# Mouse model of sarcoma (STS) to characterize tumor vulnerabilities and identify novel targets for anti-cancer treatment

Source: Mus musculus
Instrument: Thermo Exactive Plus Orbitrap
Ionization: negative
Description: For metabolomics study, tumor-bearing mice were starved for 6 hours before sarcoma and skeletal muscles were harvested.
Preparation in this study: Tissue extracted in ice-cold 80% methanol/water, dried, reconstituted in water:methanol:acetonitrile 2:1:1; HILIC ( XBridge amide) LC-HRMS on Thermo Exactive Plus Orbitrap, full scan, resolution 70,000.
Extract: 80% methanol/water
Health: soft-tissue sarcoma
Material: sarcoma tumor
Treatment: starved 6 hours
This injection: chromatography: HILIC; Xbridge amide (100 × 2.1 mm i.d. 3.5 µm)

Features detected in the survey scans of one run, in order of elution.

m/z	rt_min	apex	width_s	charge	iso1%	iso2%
189.128	1.75	2.8e4	6	-	-	-
163.040	1.75	2.5e4	10	-	-	-
165.128	1.75	1.6e4	8	-	-	-
656.502	1.77	2.7e5	7	1	44	-
233.155	1.77	2.5e5	8	-	-	-
311.223	1.77	2.4e5	7	-	-	-
253.160	1.77	2.2e5	8	1	24	-
166.979	1.77	1.9e5	7	-	-	-
239.060	1.77	1.9e5	7	-	-	-
404.187	1.77	1.9e5	8	1	19	-
306.114	1.77	1.8e5	8	-	-	-
70.313	1.77	1.6e5	11	-	-	-
411.160	1.77	1.6e5	8	-	-	-
167.108	1.77	1.5e5	6	-	-	-
537.488	1.77	1.4e5	7	1	46	-
254.912	1.77	1.3e5	7	-	-	-
213.092	1.77	8.2e4	6	-	-	-
357.280	1.77	8.1e4	9	-	-	-
315.233	1.77	7.1e4	13	-	-	-
459.275	1.77	5.9e4	3	-	-	-
161.914	1.77	5.4e4	6	-	-	-
165.092	1.77	4.7e4	7	-	-	-
510.228	1.77	2.4e4	5	-	-	-
191.108	1.77	2.4e4	6	-	-	-
93.563	1.77	2.0e4	5	-	-	-
110.976	1.79	2.8e5	6	-	-	-
641.408	1.79	2.0e5	5	-	-	-
745.505	1.79	1.7e5	7	1	48	-
313.238	1.79	1.6e5	6	-	-	-
155.108	1.79	1.5e5	6	-	-	-
200.108	1.79	1.4e5	8	-	-	-
134.007	1.79	1.3e5	6	-	-	-
309.207	1.79	1.2e5	7	-	-	-
451.229	1.79	1.2e5	5	-	-	-
178.984	1.79	1.2e5	6	-	-	-
667.423	1.79	1.2e5	5	-	-	-
483.273	1.79	1.0e5	5	-	-	-
149.024	1.79	9.1e4	5	-	-	-
211.076	1.79	9.1e4	8	-	-	-
377.237	1.79	7.7e4	9	-	-	-
95.952	1.79	7.5e4	8	-	-	-
315.197	1.79	7.4e4	8	-	-	-
431.172	1.79	7.0e4	5	-	-	-
149.097	1.79	6.4e4	8	-	-	-
314.122	1.79	5.7e4	6	-	-	-
665.407	1.79	4.9e4	5	-	-	-
265.181	1.79	4.7e4	9	-	-	-
228.121	1.79	4.4e4	6	-	-	-
71.013	1.79	4.1e4	7	-	-	-
461.291	1.81	3.1e5	7	1	31	-
283.203	1.81	2.1e5	8	-	-	-
164.978	1.81	1.8e5	6	-	-	-
213.056	1.81	1.7e5	8	-	-	-
293.191	1.81	1.7e5	7	-	-	-
194.989	1.81	1.6e5	6	-	-	-
146.025	1.81	1.4e5	3	-	-	-
171.096	1.81	1.3e5	7	-	-	-
119.050	1.81	1.3e5	7	-	-	-
356.281	1.81	1.2e5	6	-	-	-
295.264	1.81	1.1e5	9	-	-	-
118.030	1.81	1.0e5	5	-	-	-
281.228	1.81	1.0e5	7	-	-	-
211.134	1.81	8.5e4	8	-	-	-
504.308	1.81	8.4e4	5	-	-	-
317.249	1.81	5.9e4	8	-	-	-
281.274	1.81	5.5e4	6	-	-	-
147.947	1.81	5.3e4	14	-	-	-
240.994	1.81	4.4e4	5	-	-	-
115.921	1.81	4.0e4	9	-	-	-
94.981	1.83	3.5e5	7	-	-	-
187.134	1.83	3.4e5	5	-	-	-
233.191	1.83	2.6e5	7	1	19	-
165.041	1.83	1.6e5	11	-	-	-
141.092	1.83	1.4e5	6	-	-	-
285.207	1.83	8.8e4	5	-	-	-
453.157	1.83	8.7e4	8	-	-	-
265.108	1.83	7.9e4	6	-	-	-
355.228	1.83	7.5e4	7	-	-	-
76.970	1.83	5.9e4	6	-	-	-
424.286	1.83	4.5e4	5	-	-	-
245.013	1.85	3.9e5	6	-	-	-
437.291	1.85	3.2e5	7	1	22	-
144.045	1.85	2.8e5	7	-	-	-
151.040	1.85	2.4e5	7	-	-	-
133.992	1.85	2.0e5	4	-	-	-
285.271	1.85	1.7e5	31	-	-	-
170.979	1.85	1.5e5	5	-	-	-
152.039	1.85	1.3e5	4	-	-	-
179.071	1.85	1.0e5	5	-	-	-
136.017	1.85	9.7e4	5	-	-	-
173.075	1.85	9.2e4	5	-	-	-
185.118	1.85	8.3e4	12	-	-	-
253.145	1.85	7.2e4	8	-	-	-
463.307	1.85	6.9e4	7	-	-	-
199.134	1.85	6.8e4	8	-	-	-
198.071	1.85	4.2e4	8	-	-	-
109.029	1.85	4.0e4	5	-	-	-
120.045	1.85	3.3e4	7	-	-	-
129.092	1.87	3.2e5	6	-	-	-
135.045	1.87	2.0e5	11	-	-	-
